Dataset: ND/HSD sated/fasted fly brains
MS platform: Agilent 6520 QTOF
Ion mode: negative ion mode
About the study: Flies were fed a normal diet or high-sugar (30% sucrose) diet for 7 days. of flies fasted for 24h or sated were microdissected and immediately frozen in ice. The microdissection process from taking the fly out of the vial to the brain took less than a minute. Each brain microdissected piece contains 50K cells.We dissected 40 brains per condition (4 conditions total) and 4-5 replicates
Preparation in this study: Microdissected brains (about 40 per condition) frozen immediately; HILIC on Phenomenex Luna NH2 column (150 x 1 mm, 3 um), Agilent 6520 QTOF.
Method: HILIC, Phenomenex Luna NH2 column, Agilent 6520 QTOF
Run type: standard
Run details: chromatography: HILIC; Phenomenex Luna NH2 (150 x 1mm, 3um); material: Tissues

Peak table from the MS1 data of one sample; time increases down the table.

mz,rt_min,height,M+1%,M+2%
416.863,25.01,5.6e2,-,-
494.943,25.01,5.5e2,-,-
442.863,25.03,7.7e2,36,-
186.976,25.05,1.4e3,-,-
260.919,25.05,7.8e2,-,-
479.973,25.05,5.7e2,-,-
275.879,25.06,8.5e2,-,-
318.892,25.06,7.0e2,-,-
314.892,25.06,6.0e2,-,-
383.049,25.06,5.8e2,-,-
211.919,25.06,5.6e2,-,-
330.899,25.08,1.3e3,-,-
289.907,25.08,6.7e2,-,-
313.901,25.08,6.3e2,-,-
134.047,25.08,6.1e2,-,-
253.020,25.10,1.2e3,-,-
295.888,25.10,8.4e2,-,-
629.743,25.10,5.8e2,-,-
252.922,25.11,6.8e2,-,-
283.265,25.11,6.7e2,-,-
373.865,25.11,6.3e2,-,-
215.912,25.11,6.2e2,-,-
517.844,25.11,5.9e2,-,-
287.911,25.13,1.4e3,-,-
365.889,25.13,7.5e2,-,-
638.781,25.13,6.2e2,-,-
536.806,25.15,1.5e3,-,-
275.882,25.15,7.3e2,-,-
343.997,25.15,5.7e2,-,-
285.045,25.18,1.3e3,25,-
630.784,25.18,8.1e2,-,-
271.880,25.18,6.0e2,-,-
174.059,25.20,6.3e2,-,-
235.923,25.20,6.2e2,-,-
553.812,25.21,8.1e2,-,-
175.954,25.21,8.1e2,-,-
416.872,25.21,6.3e2,-,-
259.019,25.21,5.9e2,-,-
346.057,25.21,5.7e2,-,-
413.826,25.23,1.6e3,-,-
330.903,25.23,1.2e3,-,-
289.906,25.23,6.5e2,-,-
613.784,25.23,6.5e2,-,-
319.012,25.23,5.6e2,-,-
452.827,25.23,5.6e2,-,-
229.013,25.23,5.5e2,-,-
212.916,25.25,1.2e3,-,-
209.934,25.25,9.3e2,-,-
313.898,25.25,7.4e2,-,-
98.953,25.25,5.9e2,-,-
167.024,25.25,5.7e2,-,-
494.936,25.26,7.1e2,-,-
141.017,25.26,6.0e2,-,-
551.778,25.28,9.1e2,-,-
614.787,25.28,5.4e2,-,-
168.962,25.30,9.1e2,-,-
177.040,25.30,8.6e2,-,-
345.010,25.31,6.0e2,-,-
120.038,25.33,6.4e2,-,-
348.856,25.35,8.0e2,-,-
233.062,25.35,7.6e2,-,-
374.860,25.36,6.1e2,-,-
332.884,25.36,5.6e2,-,-
355.852,25.38,7.1e2,-,-
115.075,25.40,8.7e2,-,-
551.775,25.40,8.0e2,-,-
176.045,25.41,1.6e3,-,-
235.919,25.41,7.4e2,-,-
177.042,25.41,7.1e2,-,-
1031.976,25.41,6.4e2,-,-
432.834,25.43,1.2e3,-,-
94.981,25.43,7.8e2,-,-
283.262,25.45,8.1e2,-,-
440.873,25.45,7.9e2,-,-
708.770,25.45,5.5e2,-,-
295.887,25.46,8.9e2,-,-
442.869,25.46,8.8e2,-,-
193.054,25.46,6.4e2,-,-
212.913,25.48,1.7e3,-,-
348.861,25.48,8.9e2,-,-
415.864,25.48,7.7e2,-,-
399.862,25.48,6.9e2,-,-
408.827,25.48,6.3e2,-,-
319.012,25.48,5.9e2,-,-
372.965,25.48,5.7e2,-,-
276.877,25.50,8.1e2,-,-
416.868,25.50,7.7e2,-,-
807.988,25.50,6.8e2,-,-
211.919,25.50,6.4e2,-,-
314.892,25.51,6.0e2,-,-
194.937,25.53,1.7e3,-,-
152.930,25.53,1.0e3,-,-
229.013,25.55,6.2e2,-,-
175.954,25.55,5.9e2,-,-
296.884,25.55,5.5e2,-,-
168.964,25.56,1.1e3,-,-
254.906,25.56,7.5e2,-,-
318.886,25.58,1.2e3,-,-
482.960,25.58,8.2e2,-,-
535.087,25.60,8.8e2,-,-
